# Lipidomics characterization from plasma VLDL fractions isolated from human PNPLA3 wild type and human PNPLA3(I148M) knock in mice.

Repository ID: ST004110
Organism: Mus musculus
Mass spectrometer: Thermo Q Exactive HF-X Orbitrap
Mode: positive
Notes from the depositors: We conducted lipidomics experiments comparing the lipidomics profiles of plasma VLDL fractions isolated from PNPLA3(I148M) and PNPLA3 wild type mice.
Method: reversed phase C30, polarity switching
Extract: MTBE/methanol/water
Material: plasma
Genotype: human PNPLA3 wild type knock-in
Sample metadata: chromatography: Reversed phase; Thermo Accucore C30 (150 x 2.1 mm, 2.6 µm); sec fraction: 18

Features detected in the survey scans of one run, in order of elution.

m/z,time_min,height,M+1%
293.2698,12.44,1.5e5,-
309.1670,12.45,1.1e5,-
321.2034,12.48,1.2e5,-
239.0801,12.48,1.1e5,-
280.0966,12.48,1.0e5,-
328.2539,12.50,2.6e5,-
405.1256,12.50,1.8e5,-
330.0313,12.50,1.4e5,-
747.5665,12.50,1.0e5,-
283.1874,12.51,1.3e5,-
421.3519,12.51,1.3e5,-
321.2643,12.51,1.1e5,-
341.2662,12.53,2.5e5,-
341.1569,12.53,1.1e5,-
257.1722,12.54,1.6e5,-
255.1450,12.54,1.4e5,-
344.0469,12.54,1.2e5,-
209.1648,12.54,1.1e5,-
207.1492,12.54,1.1e5,-
291.2536,12.54,1.0e5,-
222.1348,12.56,1.1e5,-
267.1930,12.56,1.1e5,-
432.2383,12.57,1.1e5,-
356.9093,12.59,1.1e5,-
216.1456,12.59,1.1e5,-
294.9388,12.59,1.0e5,-
218.1080,12.59,1.0e5,-
201.1597,12.62,1.6e5,-
224.1501,12.62,1.5e5,-
665.6011,12.62,1.3e5,-
226.0121,12.66,1.8e5,-
313.1167,12.66,1.2e5,-
214.0499,12.66,1.1e5,-
393.3383,12.67,1.5e5,-
343.2243,12.67,1.3e5,-
240.1706,12.67,1.2e5,-
512.3011,12.67,1.2e5,-
595.5238,12.67,1.0e5,-
372.2800,12.67,1.0e5,-
329.1932,12.69,1.8e5,-
452.3581,12.69,1.1e5,-
294.2277,12.69,1.1e5,-
227.1869,12.72,2.2e5,-
224.1758,12.72,2.1e5,-
325.1982,12.72,2.1e5,-
210.1795,12.72,1.8e5,-
679.6349,12.72,1.3e5,-
290.2337,12.73,1.5e5,-
369.2976,12.73,1.4e5,-
656.5252,12.73,1.2e5,-
820.5913,12.73,1.1e5,-
283.1874,12.75,1.4e5,-
258.1561,12.76,1.3e5,-
211.1805,12.78,2.0e5,-
706.5945,12.78,1.7e5,-
759.6757,12.78,1.5e5,-
291.2536,12.78,1.2e5,-
327.2018,12.79,1.5e5,-
740.5776,12.79,1.2e5,-
535.5022,12.81,1.2e5,-
214.1801,12.81,1.2e5,-
287.1826,12.81,1.1e5,-
651.5670,12.82,2.7e5,-
252.1447,12.82,2.0e5,-
244.1404,12.82,1.5e5,-
256.1906,12.82,1.4e5,-
414.2698,12.82,1.3e5,-
257.1360,12.82,1.3e5,-
381.3404,12.82,1.2e5,-
364.3056,12.82,1.1e5,-
343.2241,12.82,1.1e5,-
243.1562,12.84,2.2e5,-
323.1825,12.84,1.6e5,-
293.2698,12.84,1.3e5,-
265.0034,12.84,1.3e5,-
271.1764,12.84,1.2e5,-
295.2491,12.84,1.2e5,-
429.3187,12.85,1.5e5,-
293.1721,12.85,1.4e5,-
356.2852,12.85,1.3e5,-
329.0290,12.85,1.2e5,-
293.2087,12.85,1.2e5,-
726.6114,12.85,1.2e5,-
265.1772,12.85,1.0e5,-
721.5077,12.87,2.9e5,-
838.5944,12.87,2.7e5,-
466.4047,12.87,2.5e5,-
294.1549,12.87,1.6e5,-
385.2924,12.87,1.6e5,-
210.1602,12.87,1.5e5,-
269.1607,12.87,1.4e5,-
432.2805,12.87,1.3e5,-
652.5705,12.87,1.3e5,-
307.2489,12.87,1.0e5,-
776.5462,12.88,3.4e5,51
740.5229,12.88,2.5e5,-
793.5447,12.88,1.8e5,-
323.2189,12.88,1.6e5,-
245.1720,12.88,1.5e5,-
228.1168,12.88,1.2e5,-
207.0853,12.90,1.4e5,-
687.4430,12.91,4.0e5,-
457.2772,12.91,1.8e5,-
765.5389,12.91,1.5e5,-
702.4137,12.91,1.5e5,-
700.6398,12.91,1.4e5,-
207.1492,12.91,1.4e5,-
727.4662,12.92,4.2e5,-
699.6406,12.92,1.8e5,-
393.3355,12.92,1.4e5,-
834.6099,12.92,1.3e5,-
736.5071,12.94,4.1e5,-
833.5699,12.94,3.0e5,-
709.5168,12.94,2.3e5,-
308.2431,12.94,1.5e5,-
721.6213,12.94,1.5e5,-
213.1710,12.94,1.5e5,-
295.2241,12.94,1.4e5,-
665.6005,12.94,1.4e5,-
542.4266,12.94,1.3e5,-
476.3067,12.94,1.2e5,-
607.3913,12.94,1.1e5,-
251.2230,12.94,1.1e5,-
261.1962,12.94,1.0e5,-
837.5922,12.95,5.0e5,-
733.5069,12.95,2.6e5,-
766.5391,12.95,2.1e5,-
219.1450,12.95,1.9e5,-
249.1707,12.95,1.4e5,-
506.5130,12.95,1.4e5,-
563.5336,12.95,1.3e5,-
356.9092,12.95,1.2e5,-
792.5430,12.97,2.7e5,-
722.5288,12.97,2.1e5,-
231.1200,12.97,1.5e5,-
337.1377,12.97,1.3e5,-
750.5257,12.97,1.3e5,-
222.1348,12.97,1.2e5,-
282.1174,12.97,1.1e5,-
214.1801,12.97,1.1e5,-
701.4103,12.98,2.8e5,-
722.5018,12.98,1.4e5,-
421.3514,12.98,1.4e5,-
725.5207,13.00,2.0e5,-
256.0868,13.00,1.1e5,-
306.2718,13.01,2.3e5,-
212.1586,13.01,1.8e5,-
834.5730,13.01,1.5e5,-
408.3320,13.01,1.2e5,-
496.3849,13.01,1.1e5,-
240.1808,13.01,1.0e5,-
708.5112,13.03,3.3e5,-
820.5910,13.03,1.6e5,-
819.5540,13.04,2.2e5,-
329.0290,13.04,1.0e5,-
356.2852,13.06,1.0e5,-
737.5100,13.07,2.3e5,-
240.1529,13.07,1.6e5,-
350.2980,13.09,1.6e5,-
294.9388,13.09,1.1e5,-
232.1545,13.10,1.6e5,-
734.5108,13.10,1.5e5,-
265.0906,13.10,1.3e5,-
629.5029,13.10,1.2e5,-
218.1079,13.10,1.0e5,-
716.5218,13.12,2.0e5,-
226.1298,13.13,1.6e5,-
821.5894,13.13,1.6e5,-
223.0699,13.14,3.5e5,-
726.6123,13.14,2.1e5,-
512.3014,13.14,1.8e5,-
313.1982,13.14,1.8e5,-
254.1610,13.14,1.5e5,-
225.0653,13.14,1.2e5,-
797.6507,13.16,4.0e5,-
224.9219,13.16,3.8e5,-
396.2839,13.16,3.7e5,-
339.1775,13.16,2.4e5,-
745.6925,13.16,2.0e5,-
381.1496,13.16,1.6e5,-
753.2329,13.17,4.4e5,44
341.1932,13.17,2.0e5,-
859.7608,13.17,1.9e5,-
645.4982,13.17,1.8e5,-
717.6139,13.17,1.7e5,-
313.1618,13.17,1.6e5,-
759.8680,13.17,1.5e5,-
203.1504,13.17,1.5e5,-
246.1206,13.17,1.3e5,-
843.5834,13.19,5.1e5,54
904.5906,13.19,3.9e5,-
725.6888,13.19,3.0e5,-
809.5877,13.19,2.7e5,-
1140.9044,13.19,2.0e5,190
258.1561,13.19,1.7e5,-
437.3608,13.19,1.5e5,-
791.5678,13.20,5.0e5,-
786.5913,13.20,3.9e5,-
807.0839,13.20,2.6e5,-
875.7569,13.20,2.3e5,-
747.5654,13.20,1.7e5,-
265.0907,13.20,1.4e5,-
242.1612,13.20,1.2e5,-
911.5714,13.22,2.9e5,-
224.9257,13.22,2.9e5,-
785.6858,13.22,2.4e5,-
775.6951,13.22,2.1e5,-
244.1405,13.22,1.5e5,-
339.0511,13.22,1.3e5,-
759.6721,13.25,4.1e5,-
743.6768,13.25,3.2e5,-
792.5897,13.25,2.1e5,-
739.5727,13.26,4.4e5,38
786.6837,13.26,3.0e5,-
814.7164,13.26,2.4e5,-
716.5525,13.26,1.8e5,-
343.2244,13.26,1.7e5,-
225.1959,13.26,1.5e5,-
267.1930,13.26,1.4e5,-
735.6380,13.28,2.7e5,-
770.6904,13.28,2.5e5,-
810.5990,13.29,3.0e5,51
215.1755,13.29,1.5e5,-
369.3486,13.29,1.5e5,-
204.1595,13.29,1.4e5,-
270.1558,13.29,1.3e5,-
251.2230,13.29,1.2e5,-
370.3318,13.29,1.2e5,-
818.6062,13.29,1.2e5,-
204.1240,13.29,1.1e5,-
353.1931,13.29,1.0e5,-
703.5402,13.31,1.8e5,-
717.6147,13.31,1.4e5,-
338.2174,13.31,1.3e5,-
306.0309,13.31,1.2e5,-
714.6584,13.31,1.2e5,-
227.2117,13.31,1.1e5,-
760.6661,13.32,2.9e5,-
736.6425,13.32,1.4e5,-
309.1305,13.32,1.3e5,-
283.2128,13.32,1.3e5,-
229.1047,13.32,1.3e5,-
659.6042,13.33,1.9e5,-
266.2226,13.33,1.3e5,-
713.6561,13.35,2.3e5,-
536.6134,13.35,1.7e5,-
216.1457,13.35,1.5e5,-
293.1721,13.35,1.4e5,-
277.2020,13.35,1.1e5,-
338.1079,13.38,1.8e5,-
1072.3097,13.38,1.5e5,88
790.5894,13.38,1.4e5,-
766.5751,13.40,1.9e5,-
281.1721,13.41,1.5e5,-
227.1004,13.41,1.4e5,-
295.2242,13.41,1.3e5,-
256.1907,13.41,1.1e5,-
557.4459,13.42,1.6e5,-
209.1648,13.42,1.4e5,-
241.0696,13.42,1.2e5,-
323.1826,13.44,1.4e5,-
214.1802,13.44,1.3e5,-
275.2774,13.44,1.2e5,-
279.1576,13.44,1.1e5,-
665.6002,13.46,1.5e5,-
222.1348,13.46,1.3e5,-
796.5857,13.47,3.9e5,49
570.5476,13.47,1.3e5,-
740.5790,13.47,1.2e5,-
551.2408,13.47,1.0e5,-
393.3343,13.47,1.0e5,-
710.5611,13.49,2.8e5,-
733.5489,13.49,2.7e5,43
262.1131,13.49,1.9e5,-
339.2140,13.49,1.4e5,-
293.2087,13.49,1.3e5,-
309.1671,13.49,1.3e5,-
595.5231,13.49,1.1e5,-
343.0450,13.49,1.1e5,-
550.5393,13.50,1.6e5,-
228.1456,13.50,1.3e5,-
408.3320,13.51,1.4e5,-
271.1764,13.51,1.1e5,-
294.2276,13.51,1.1e5,-
364.3054,13.51,1.1e5,-
207.1493,13.51,1.0e5,-
297.2033,13.53,1.6e5,-
568.5673,13.54,1.2e5,-
211.1440,13.54,1.1e5,-
344.0471,13.57,1.2e5,-
294.9389,13.57,1.1e5,-
240.1706,13.59,1.3e5,-
295.2492,13.59,1.1e5,-
266.1386,13.59,1.0e5,-
331.2091,13.60,1.1e5,-
302.3054,13.62,1.4e5,-
335.2192,13.63,1.1e5,-
780.6354,13.65,3.2e5,50
707.4920,13.65,1.1e5,-
476.3068,13.68,1.3e5,-
343.2243,13.68,1.2e5,-
536.6133,13.71,4.7e5,30
810.6010,13.71,1.4e5,-
772.5858,13.72,4.9e5,54
704.5217,13.72,1.5e5,-
768.5905,13.74,3.1e5,48
794.6063,13.74,2.6e5,-
229.1047,13.74,1.3e5,-
205.0748,13.74,1.1e5,-
343.0449,13.74,1.1e5,-
275.1468,13.74,1.0e5,-
246.2428,13.75,1.4e5,-
496.3849,13.75,1.2e5,-
207.0854,13.77,1.5e5,-
208.1333,13.77,1.1e5,-
212.1758,13.77,1.1e5,-
731.6877,13.78,1.8e5,-
795.6100,13.78,1.4e5,-
295.2128,13.78,1.3e5,-
219.0859,13.78,1.1e5,-
801.7207,13.80,2.1e5,59
414.2697,13.80,1.0e5,-
737.6444,13.83,1.5e5,60
658.5413,13.84,3.8e5,50
730.6857,13.84,2.9e5,-
287.1827,13.84,1.2e5,-
240.1530,13.85,1.3e5,-
263.1866,13.87,1.0e5,-
715.6672,13.90,4.0e5,45
276.1067,13.90,1.9e5,-
240.1809,13.90,1.2e5,-
693.6871,13.91,3.9e5,50
311.2557,13.91,1.5e5,-
313.1619,13.91,1.4e5,-
364.3054,13.91,1.3e5,-
222.1348,13.91,1.2e5,-
211.1440,13.91,1.0e5,-
353.2296,13.91,1.0e5,-
245.1720,13.93,1.9e5,-
266.1476,13.93,1.2e5,-
294.2277,13.93,1.1e5,-
689.5250,13.93,1.0e5,-
256.1907,13.94,1.3e5,-
339.0516,13.96,1.2e5,-
731.6072,13.99,2.3e5,58
295.2243,13.99,1.4e5,-
744.5909,13.99,1.1e5,-
691.5990,13.99,1.1e5,-
337.1379,14.00,1.2e5,-
518.5146,14.02,1.2e5,-
689.6439,14.05,1.1e5,-
238.1660,14.05,1.0e5,-
604.5511,14.06,1.5e5,-
283.2129,14.06,1.4e5,-
374.3781,14.06,1.2e5,-
343.0448,14.06,1.1e5,-
321.2036,14.06,1.1e5,-
309.1672,14.06,1.0e5,-
235.1915,14.08,1.3e5,-
748.5218,14.08,1.1e5,-
337.1981,14.08,1.1e5,-
240.1706,14.08,1.0e5,-
629.5034,14.08,1.0e5,-
356.2852,14.09,1.4e5,-
476.3068,14.09,1.2e5,-
372.2802,14.09,1.1e5,-
782.5683,14.10,3.2e5,52
601.4721,14.10,1.3e5,-
267.1930,14.10,1.1e5,-
393.3351,14.12,1.4e5,-
331.2091,14.12,1.2e5,-
293.1722,14.12,1.2e5,-
251.1254,14.12,1.2e5,-
595.5235,14.12,1.1e5,-
288.9219,14.15,2.4e5,-
258.1561,14.15,1.4e5,-
220.9346,14.15,1.2e5,-
740.5792,14.15,1.0e5,-
576.5566,14.16,1.5e5,-
429.3189,14.19,1.2e5,-
542.4268,14.21,1.5e5,-
506.5130,14.21,1.3e5,-
278.1601,14.21,1.1e5,-
226.1298,14.22,1.8e5,-
405.1255,14.22,1.8e5,-
309.1306,14.22,1.5e5,-
629.5032,14.22,1.5e5,-
228.1168,14.22,1.2e5,-
219.0860,14.22,1.1e5,-
792.5536,14.24,3.3e5,53
496.3850,14.24,1.2e5,-
210.0853,14.24,1.0e5,-
639.4967,14.25,1.5e5,-
356.9093,14.27,1.4e5,-
364.3054,14.27,1.1e5,-
267.1568,14.28,1.5e5,-
230.1752,14.30,1.1e5,-
532.4397,14.31,1.6e5,-
537.3954,14.33,2.5e5,-
226.0992,14.33,1.3e5,-
